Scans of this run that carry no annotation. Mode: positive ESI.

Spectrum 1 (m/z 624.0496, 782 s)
# ++++ [60-100%]
622.045
# ++ [5-25%]
478.000	540.018	558.029
# + [0-5%]
393.980	413.987	415.981	455.998	476.006	541.023	624.048

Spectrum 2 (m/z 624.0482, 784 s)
# ++++ [60-100%]
622.045
# ++ [5-25%]
478.001	540.018	558.028
# + [0-5%]
351.966	393.979	413.987	415.982	455.997	476.005	624.048

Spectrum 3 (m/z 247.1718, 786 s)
# ++++ [60-100%]
124.090
# ++ [5-25%]
88.078	107.065	122.071	123.082	124.056	126.077	127.940	146.062	148.089	149.095	165.123	175.080	177.151	187.102	189.122	189.144	190.097	191.008	205.110	206.145	208.130	214.121

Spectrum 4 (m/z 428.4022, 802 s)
# ++++ [60-100%]
428.403
# ++ [5-25%]
90.979	124.991	133.108	158.969	163.072	171.931	174.918	176.069	184.894	184.994	199.006	215.185	225.017	226.963	231.867	233.085	243.970	246.192	252.160	255.069	258.193	262.121	275.218	293.078	294.223	314.236	327.239	341.186	343.231	344.233	359.200	364.198	389.308	426.378

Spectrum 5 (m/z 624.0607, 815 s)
# ++++ [60-100%]
622.056
# ++ [5-25%]
478.009	540.026	558.038
# + [0-5%]
245.948	331.971	351.974	393.987	415.989	456.007	476.014	541.029	624.064

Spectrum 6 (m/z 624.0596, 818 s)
# ++++ [60-100%]
622.056
# ++ [5-25%]
476.012	478.012	540.028	558.039
# + [0-5%]
287.959	351.974	456.006	479.021	624.063

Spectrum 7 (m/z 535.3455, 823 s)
# ++++ [60-100%]
535.349
# ++ [5-25%]
159.971	171.051	174.939	175.083	184.899	196.872	201.876	203.075	217.104	232.994	233.112	240.931	255.069	261.114	284.824	285.059	298.937	301.223	319.818	330.983	343.238	355.274	356.279	363.046	401.200	401.307	407.154	408.812	434.761	453.807	462.136	489.819	532.408	533.364	533.506

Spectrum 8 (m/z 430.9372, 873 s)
# ++++ [60-100%]
158.973
# ++ [5-25%]
90.985	93.077	98.974	158.028	159.977	171.042	179.116	195.025	201.031	221.235	226.965	239.181	245.085	251.077	255.077	261.107	273.113	287.105	293.227	295.960	325.222	338.371	340.180	341.171	363.192	366.157	372.353	384.237	387.451	390.025	428.252	428.332	428.417	428.466	429.361

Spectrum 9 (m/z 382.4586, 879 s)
# ++++ [60-100%]
382.458
# ++ [5-25%]
120.990	149.017	159.001	161.025	161.106	186.996	214.257	215.262	215.980	243.144	245.122	245.197	257.136	279.125	312.170	315.207	316.206	340.209	365.317

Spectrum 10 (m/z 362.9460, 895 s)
# ++++ [60-100%]
158.972
# ++ [5-25%]
74.005	90.981	129.134	141.076	149.140	157.025	161.028	167.072	175.034	187.118	191.150	223.152	225.030	226.964	245.947	249.128	259.269	288.248	294.955	321.126	323.177	323.213	346.238	361.172	361.251	361.350

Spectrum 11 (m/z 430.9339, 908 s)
# ++++ [60-100%]
158.972
# ++ [5-25%]
90.981	116.156	133.990	157.037	159.975	161.025	162.932	164.038	165.112	172.145	187.071	226.962	227.151	229.847	230.070	247.114	249.134	257.074	259.144	271.175	279.134	294.949	295.112	295.968	327.240	337.227	347.348	366.818	372.279	389.114	400.437	429.017	429.243	429.301	429.332

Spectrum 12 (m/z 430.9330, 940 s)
# ++++ [60-100%]
158.971
# ++ [5-25%]
112.137	122.014	158.021	158.817	159.969	160.036	162.019	162.055	163.002	180.108	199.036	226.956	229.088	248.170	283.115	289.076	294.951	295.116	295.171	315.202	327.128	329.256	363.174	364.155	364.269	371.226	372.157	383.303	389.253	415.174	428.355	429.261

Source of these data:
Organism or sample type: Homo sapiens
Mass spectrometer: maXis
Run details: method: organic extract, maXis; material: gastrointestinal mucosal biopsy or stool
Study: Human dataset
MassIVE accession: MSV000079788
